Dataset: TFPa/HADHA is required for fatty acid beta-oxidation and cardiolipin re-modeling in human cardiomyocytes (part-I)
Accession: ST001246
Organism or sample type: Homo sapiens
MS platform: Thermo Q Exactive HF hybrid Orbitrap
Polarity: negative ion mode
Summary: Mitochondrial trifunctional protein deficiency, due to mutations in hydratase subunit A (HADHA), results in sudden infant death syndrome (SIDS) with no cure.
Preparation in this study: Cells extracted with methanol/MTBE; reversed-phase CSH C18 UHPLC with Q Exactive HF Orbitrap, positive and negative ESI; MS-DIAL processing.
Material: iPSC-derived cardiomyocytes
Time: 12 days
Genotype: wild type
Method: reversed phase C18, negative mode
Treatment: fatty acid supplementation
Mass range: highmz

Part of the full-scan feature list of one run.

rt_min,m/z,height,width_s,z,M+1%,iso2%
0.63,1535.9808,6.6e4,3,1,89,77
0.63,1875.2560,4.3e4,2,1,119,78
0.63,1560.0251,3.0e4,2,1,101,56
0.63,1911.2322,2.5e4,3,1,127,-
0.63,1546.0100,2.4e4,2,1,92,54
1.21,1438.8163,4.0e4,2,1,84,34
1.21,1416.8343,3.6e4,2,1,72,33
3.11,1241.7318,2.1e4,2,-,-,-
3.11,1360.0172,7.7e4,2,1,85,-
3.11,1217.7699,2.1e4,2,1,64,24
3.11,1443.0292,2.0e4,2,1,53,-
3.11,1247.7478,2.0e4,2,1,49,-
3.11,1466.9875,2.0e4,2,-,-,-
3.11,1278.0137,1.2e5,2,1,79,40
3.11,1284.0309,9.9e4,2,1,79,30
3.11,1202.0286,9.0e4,2,1,85,35
3.11,1366.0367,4.1e4,2,1,85,34
3.11,1584.2673,3.5e4,2,1,110,64
3.11,1324.0254,3.2e4,2,1,74,38
3.11,1295.9870,3.0e4,2,1,86,66
3.11,1362.0264,2.8e4,2,1,37,-
3.11,1502.2646,2.8e4,1,1,87,49
3.11,1379.9946,2.7e4,2,1,63,44
3.11,1442.0264,2.6e4,2,-,-,-
3.11,1318.0074,2.3e4,2,1,82,36
3.11,1508.2819,2.2e4,1,1,104,57
3.11,1262.0432,2.2e4,1,1,77,56
3.11,1213.9848,2.1e4,2,1,76,60
3.11,1389.9951,2.1e4,2,1,85,42
3.11,1590.2861,1.9e4,2,1,103,70
3.11,1472.0049,1.9e4,2,1,82,34
3.11,1666.2758,1.7e4,2,1,114,62
3.12,1465.9844,2.6e4,2,-,-,-
3.12,1377.9901,2.2e4,2,1,82,-
3.12,1242.0201,1.9e4,2,1,78,42
3.12,1383.9761,2.4e4,2,1,99,47
3.32,1215.6298,5.1e4,1,1,87,-
3.32,1247.3241,3.0e4,1,1,71,20
3.32,1209.5465,2.9e4,1,1,90,38
3.32,1517.5011,2.0e4,1,1,85,40
